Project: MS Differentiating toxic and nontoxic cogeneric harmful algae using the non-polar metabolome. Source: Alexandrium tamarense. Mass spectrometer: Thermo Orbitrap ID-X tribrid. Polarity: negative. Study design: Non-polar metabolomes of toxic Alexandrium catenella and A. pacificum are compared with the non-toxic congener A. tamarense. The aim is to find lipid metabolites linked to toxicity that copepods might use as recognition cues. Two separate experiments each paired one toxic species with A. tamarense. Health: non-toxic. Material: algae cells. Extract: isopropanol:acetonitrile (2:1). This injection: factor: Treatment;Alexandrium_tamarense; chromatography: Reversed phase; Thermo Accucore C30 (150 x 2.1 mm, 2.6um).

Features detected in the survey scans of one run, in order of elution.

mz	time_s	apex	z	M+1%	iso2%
940.645	314	8.0e4	1	72	-
411.384	314	7.5e4	-	-	-
1035.644	315	3.8e5	1	71	32
1279.973	315	1.9e5	1	84	-
638.536	315	1.1e5	1	44	-
625.460	315	8.4e4	-	-	-
731.594	315	7.2e4	-	-	-
1490.058	315	3.0e5	1	97	52
1626.110	315	2.6e5	1	144	-
746.487	316	2.4e5	-	-	-
1542.022	316	1.6e5	1	104	-
826.569	317	1.8e5	1	51	-
1859.206	317	1.6e5	1	147	-
1089.504	317	1.4e5	1	86	-
1685.083	317	1.4e5	-	-	-
749.467	317	1.1e5	-	-	-
1699.093	317	8.4e4	1	145	-
727.495	317	8.2e4	-	-	-
1577.078	317	7.7e4	-	-	-
793.474	317	1.5e5	-	-	-
669.467	317	8.3e4	-	-	-
764.581	318	1.1e5	-	-	-
1086.532	318	8.0e4	-	-	-
696.486	318	7.5e4	-	-	-
998.522	318	1.5e5	-	-	-
1027.494	318	1.3e5	-	-	-
1042.513	318	1.0e5	-	-	-
1104.523	318	9.9e4	-	-	-
908.524	318	7.8e4	-	-	-
1085.499	319	1.6e5	-	-	-
1930.047	319	1.3e5	1	127	-
961.963	319	9.3e4	-	-	-
945.203	319	9.2e4	-	-	-
1053.526	319	8.1e4	-	-	-
1028.496	319	1.8e5	-	-	-
200.859	319	1.4e5	-	-	-
1050.546	319	1.2e5	1	67	-
962.979	319	7.3e4	-	-	-
1836.063	320	3.8e5	1	113	-
173.436	320	2.3e5	-	-	-
1065.512	320	2.2e5	1	86	-
1840.068	320	1.8e5	-	-	-
1054.458	320	1.8e5	-	-	-
1009.538	320	1.8e5	-	-	-
1008.535	320	1.7e5	-	-	-
1041.509	320	1.3e5	-	-	-
997.519	320	1.2e5	-	-	-
1053.455	320	1.2e5	-	-	-
952.518	320	9.2e4	-	-	-
1103.520	320	1.0e5	-	-	-
1037.534	320	9.5e4	-	-	-
1851.116	320	7.3e4	-	-	-
1024.518	321	2.9e5	-	-	-
1085.529	321	1.1e5	-	-	-
884.564	322	3.4e5	1	73	-
722.503	322	1.8e5	1	34	-
664.309	322	1.1e5	-	-	-
1794.100	322	1.0e5	1	82	-
995.638	322	9.1e4	-	-	-
1303.816	322	8.2e4	-	-	-
1634.163	322	7.7e4	1	98	-
615.044	322	7.3e4	-	-	-
1403.848	322	1.8e5	1	95	43
676.513	322	1.2e5	-	-	-
1517.057	322	1.1e5	1	131	81
994.634	322	9.0e4	-	-	-
715.038	322	7.9e4	-	-	-
598.497	323	1.8e5	1	33	-
905.652	323	1.1e5	-	-	-
351.008	323	7.2e4	-	-	-
728.516	323	4.4e5	-	-	-
796.503	323	1.8e5	-	-	-
800.626	323	1.3e5	1	60	-
900.658	324	4.3e5	1	55	21
1741.103	324	2.4e5	1	124	84
929.493	324	1.8e5	1	62	-
1354.006	324	1.4e5	1	109	-
1011.567	324	7.9e4	-	-	-
864.479	324	7.8e4	-	-	-
1534.057	324	7.2e4	-	-	-
675.476	324	4.3e5	1	43	31
626.536	324	2.3e5	1	58	-
685.505	324	2.2e5	1	38	-
843.490	324	2.1e5	1	48	23
159.975	324	2.0e5	-	-	-
719.483	324	1.6e5	1	41	-
739.425	324	8.1e4	-	-	-
327.233	324	7.1e4	-	-	-
985.545	325	3.3e5	1	21	-
1908.066	325	2.2e5	1	137	-
1917.034	325	1.4e5	-	-	-
1061.498	325	9.7e4	-	-	-
1608.033	325	9.0e4	1	94	-
156.981	325	7.9e4	-	-	-
747.506	325	7.8e4	-	-	-
986.513	325	3.9e5	1	79	36
1848.044	325	3.4e5	1	103	-
173.435	325	2.0e5	-	-	-
925.513	325	1.5e5	-	-	-
1870.057	325	1.5e5	1	82	64
1868.052	325	1.5e5	-	-	-
1013.515	325	1.3e5	-	-	-
1081.507	325	1.0e5	1	50	-
1052.529	325	9.9e4	-	-	-
865.488	325	9.7e4	1	53	-
746.502	325	9.3e4	-	-	-
1919.042	325	8.0e4	-	-	-
897.662	325	7.3e4	-	-	-
170.833	326	1.5e5	-	-	-
923.518	326	1.2e5	-	-	-
923.499	326	1.2e5	-	-	-
702.495	326	1.1e5	1	64	-
1066.541	326	1.0e5	1	76	-
776.515	326	8.8e4	-	-	-
370.994	326	8.7e4	-	-	-
262.995	326	8.0e4	-	-	-
869.561	327	3.1e5	1	59	-
1892.070	327	2.4e5	-	-	-
168.836	327	1.2e5	-	-	-
1275.890	327	1.1e5	-	-	-
1916.033	327	9.6e4	-	-	-
1025.532	327	9.0e4	-	-	-
703.489	327	7.2e4	-	-	-
1636.048	328	3.7e5	1	138	60
791.545	328	3.4e5	1	58	28
1059.494	328	2.5e5	1	71	-
691.599	328	2.2e5	1	56	-
915.552	328	1.8e5	1	59	-
864.491	328	9.4e4	-	-	-
1000.537	328	9.4e4	-	-	-
999.535	328	8.9e4	-	-	-
481.030	328	7.2e4	-	-	-
1039.518	328	3.1e5	-	-	-
825.498	328	2.7e5	-	-	-
1289.905	328	1.8e5	1	92	-
1305.900	328	9.9e4	1	94	-
1027.483	328	9.1e4	-	-	-
777.510	328	7.5e4	-	-	-
957.517	328	7.4e4	-	-	-
467.284	329	3.6e5	1	34	-
701.492	329	1.8e5	-	-	-
903.619	329	1.1e5	-	-	-
1128.484	329	9.2e4	-	-	-
1051.527	329	8.8e4	-	-	-
549.018	329	7.8e4	-	-	-
1081.523	329	7.6e4	-	-	-
754.531	329	1.8e5	-	-	-
633.557	329	1.4e5	1	53	-
1876.040	329	1.2e5	1	110	-
1036.535	329	1.1e5	-	-	-
981.522	329	9.8e4	-	-	-
306.999	329	7.1e4	-	-	-
517.011	329	7.1e4	-	-	-
1274.877	330	2.2e5	-	-	-
826.501	330	1.4e5	-	-	-
1273.874	330	1.4e5	-	-	-
837.568	330	1.3e5	1	56	-
822.519	330	7.5e4	-	-	-
827.539	330	1.6e5	1	58	-
1019.501	330	1.3e5	1	102	-
1127.482	330	9.3e4	-	-	-
785.603	330	9.0e4	-	-	-
218.989	330	8.3e4	-	-	-
695.032	330	7.5e4	-	-	-
823.515	331	1.9e5	1	52	-
881.575	331	1.8e5	1	67	-
951.545	332	1.5e5	1	87	-
569.022	332	8.8e4	-	-	-
947.678	332	8.7e4	-	-	-
467.014	332	8.6e4	-	-	-
294.950	332	7.9e4	-	-	-
247.000	332	7.5e4	-	-	-
300.992	332	9.8e4	-	-	-
194.989	332	9.6e4	-	-	-
415.001	332	7.4e4	-	-	-
501.036	333	8.8e4	-	-	-
242.987	333	1.0e5	-	-	-
483.009	333	9.2e4	-	-	-
619.019	333	8.2e4	-	-	-
969.547	334	1.9e5	-	-	-
884.564	334	1.6e5	1	54	-
244.986	334	8.2e4	-	-	-
236.996	334	7.4e4	-	-	-
254.987	334	7.2e4	-	-	-
1035.532	334	1.4e5	-	-	-
212.911	334	1.3e5	-	-	-
435.007	334	9.7e4	-	-	-
401.005	334	9.0e4	-	-	-
799.582	334	8.2e4	-	-	-
1009.555	335	3.2e5	1	80	-
355.019	335	1.5e5	-	-	-
345.104	335	1.4e5	-	-	-
419.032	335	1.0e5	-	-	-
969.551	335	3.8e5	1	32	-
299.099	335	3.1e5	-	-	-
248.961	335	2.4e5	-	-	-
293.176	335	1.9e5	-	-	-
696.471	335	1.7e5	-	-	-
789.565	335	1.5e5	-	-	-
387.026	335	1.2e5	-	-	-
